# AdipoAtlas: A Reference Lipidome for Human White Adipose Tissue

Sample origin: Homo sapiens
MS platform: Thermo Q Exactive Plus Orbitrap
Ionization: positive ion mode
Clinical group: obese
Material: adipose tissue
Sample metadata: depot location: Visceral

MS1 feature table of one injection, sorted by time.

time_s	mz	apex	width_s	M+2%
560	141.000	3.7e6	3	-
560	364.357	1.3e6	8	-
560	214.084	1.1e6	20	-
560	159.030	7.7e5	10	-
561	244.191	3.5e6	10	-
561	226.180	1.2e6	10	-
561	213.185	8.3e5	9	-
562	159.011	9.6e5	17	-
562	382.382	9.0e5	6	-
562	789.669	6.6e5	8	-
562	211.169	6.1e5	9	-
563	270.243	8.9e5	9	-
563	146.980	4.3e6	6	-
563	408.308	3.5e6	10	4
564	446.376	9.9e5	12	-
564	250.178	6.0e5	11	-
564	430.376	2.7e6	9	11
565	125.986	1.2e6	4	-
566	464.410	6.3e5	8	-
566	141.000	3.1e6	18	-
566	492.441	6.6e5	9	-
567	166.094	1.1e6	9	-
567	367.282	5.6e5	9	-
567	468.357	2.4e6	10	-
567	177.055	1.3e6	11	-
567	114.092	1.1e6	12	-
567	459.344	6.9e5	12	-
567	345.300	5.0e5	8	-
568	469.366	2.2e6	9	-
568	485.339	1.4e6	9	-
568	103.956	1.3e6	9	-
569	223.133	1.1e6	3	-
569	216.923	6.4e5	82	-
570	649.106	4.9e5	11	-
570	146.980	4.5e6	7	-
571	466.329	5.0e5	10	-
572	270.279	1.0e6	10	-
573	223.133	1.8e6	8	-
573	356.909	4.9e5	70	-
574	226.951	2.0e6	82	-
575	288.922	1.5e6	72	-
576	220.935	1.0e6	58	-
577	379.318	9.0e5	9	-
577	634.430	5.3e5	15	-
579	103.956	1.4e6	47	-
579	125.986	1.2e6	25	-
579	619.755	6.6e5	15	-
580	284.295	5.5e6	13	-
581	121.966	8.0e5	40	-
581	160.023	5.2e5	58	-
582	141.000	3.4e6	3	-
582	214.084	1.0e6	22	-
583	605.079	8.4e5	13	-
583	145.986	4.9e5	31	-
585	605.414	8.1e5	15	-
585	159.030	6.7e5	27	-
587	590.404	8.6e5	16	-
588	575.729	6.5e5	13	-
589	328.321	1.7e6	9	-
589	431.313	1.6e6	15	-
589	350.303	5.6e5	10	-
590	118.065	2.1e6	46	-
590	214.085	8.7e5	15	-
590	223.096	7.0e5	7	-
591	432.317	4.9e5	14	-
592	149.023	1.4e6	61	-
592	214.095	8.6e5	6	-
592	576.063	6.9e5	12	-
592	503.371	6.7e5	15	-
594	223.133	6.4e5	10	-
595	832.562	6.9e5	15	-
597	453.295	8.7e5	16	-
597	410.301	8.4e5	9	-
598	339.287	2.1e6	10	-
598	214.084	9.5e5	9	-
598	417.336	4.9e5	10	-
599	399.326	7.1e5	10	-
599	511.328	5.7e5	8	-
600	177.055	1.3e6	42	-
601	223.096	7.7e5	11	-
601	811.051	7.7e5	16	-
601	431.169	7.4e5	9	-
601	158.964	6.3e5	85	-
601	363.182	5.7e5	7	-
601	152.947	4.9e5	87	-
602	141.000	3.5e6	25	-
602	214.084	9.7e5	12	-
603	436.317	1.3e6	9	-
603	810.549	8.1e5	15	-
604	365.303	1.5e6	10	-
604	788.536	9.2e5	16	-
604	223.096	6.7e5	2	-
607	146.980	3.7e6	2	-
607	534.374	3.6e6	12	-
607	789.038	9.4e5	13	-
607	283.206	5.2e5	9	-
608	482.360	5.2e6	12	4
608	909.783	3.0e6	7	15
608	149.023	2.0e6	16	-
608	491.386	6.4e5	10	-
609	228.069	5.1e5	860	-
609	214.094	9.0e5	34	-
609	767.025	8.7e5	16	-
610	214.084	1.2e6	11	-
610	159.011	1.1e6	30	-
610	493.386	8.0e5	8	-
610	149.023	2.2e6	2	-
611	524.345	9.3e5	10	-
611	766.523	8.7e5	16	-
611	625.448	6.4e5	11	-
611	444.420	5.8e5	4	-
611	492.383	2.4e6	10	-
611	426.394	8.4e5	7	-
611	423.325	5.7e5	11	-
611	466.404	4.9e5	4	-
612	433.331	4.2e6	9	5
612	125.986	1.9e6	47	-
612	114.092	1.3e6	73	-
612	362.236	7.5e5	11	-
612	151.075	5.3e5	8	-
612	193.086	1.6e6	8	-
612	164.921	8.6e5	171	-
613	118.065	2.2e6	119	-
613	285.298	2.0e6	11	-
613	389.197	1.8e6	13	-
613	501.355	7.8e5	15	-
613	450.358	6.5e5	8	-
614	146.980	4.4e6	8	-
614	744.510	1.0e6	14	-
614	186.044	8.7e5	247	-
614	693.435	5.0e5	15	-
615	400.378	1.8e6	9	-
615	167.013	9.0e5	19	-
615	422.360	7.4e5	10	-
615	457.185	6.9e5	14	-
616	146.980	4.1e6	2	-
616	395.214	1.8e6	16	-
616	332.292	7.6e5	9	-
616	327.227	4.9e5	14	-
617	177.055	1.4e6	9	-
617	745.012	7.9e5	15	-
619	279.159	2.2e6	11	-
619	214.084	9.6e5	8	-
619	551.425	7.4e5	9	14
619	722.497	6.9e5	17	-
620	141.000	3.7e6	26	-
620	103.956	1.4e6	5	-
620	214.095	1.0e6	32	-
620	396.383	9.1e5	9	-
620	167.034	6.9e5	9	-
621	393.291	1.1e6	9	-
621	209.081	5.0e5	5	-
621	146.980	4.6e6	9	-
621	436.342	2.1e6	8	4
622	487.357	5.0e5	8	-
623	567.420	2.4e6	9	8
623	429.240	2.0e6	7	8
623	549.409	3.5e6	8	8
624	100.076	5.3e6	2	-
624	214.084	1.0e6	15	-
625	700.484	5.8e5	18	-
626	159.011	1.1e6	14	-
627	223.096	7.9e5	27	-
627	565.404	8.0e5	10	-
628	146.980	4.8e6	15	-
628	103.956	1.4e6	14	-
632	393.297	2.3e6	12	3
632	164.013	8.1e5	220	-
632	416.373	5.6e5	11	-
633	388.342	1.1e6	12	-
634	678.471	5.0e5	16	-
634	401.341	1.4e6	11	-
634	397.331	5.2e5	10	-
634	419.313	5.1e5	12	-
637	141.000	3.4e6	3	-
637	159.011	1.0e6	4	-
637	223.096	7.6e5	8	-
639	141.000	4.2e6	7	-
639	103.956	1.5e6	6	-
639	214.084	1.1e6	9	-
639	439.342	8.7e5	10	-
639	121.966	8.1e5	72	-
639	358.308	2.5e6	9	-
639	456.368	1.6e6	10	5
639	125.986	1.2e6	45	-
640	159.011	1.1e6	8	-
640	374.282	9.0e5	8	12
641	443.350	1.0e6	9	-
641	319.300	6.2e5	9	-
641	637.468	5.7e5	8	-
642	403.357	2.0e6	9	-
643	103.956	1.3e6	4	-
646	325.310	1.2e6	9	-
647	342.337	1.1e6	9	-
647	214.095	9.9e5	24	-
647	397.271	8.5e5	12	-
647	350.305	4.9e5	10	-
649	615.455	5.4e5	10	-
650	103.956	1.4e6	8	-
650	423.347	1.3e6	9	-
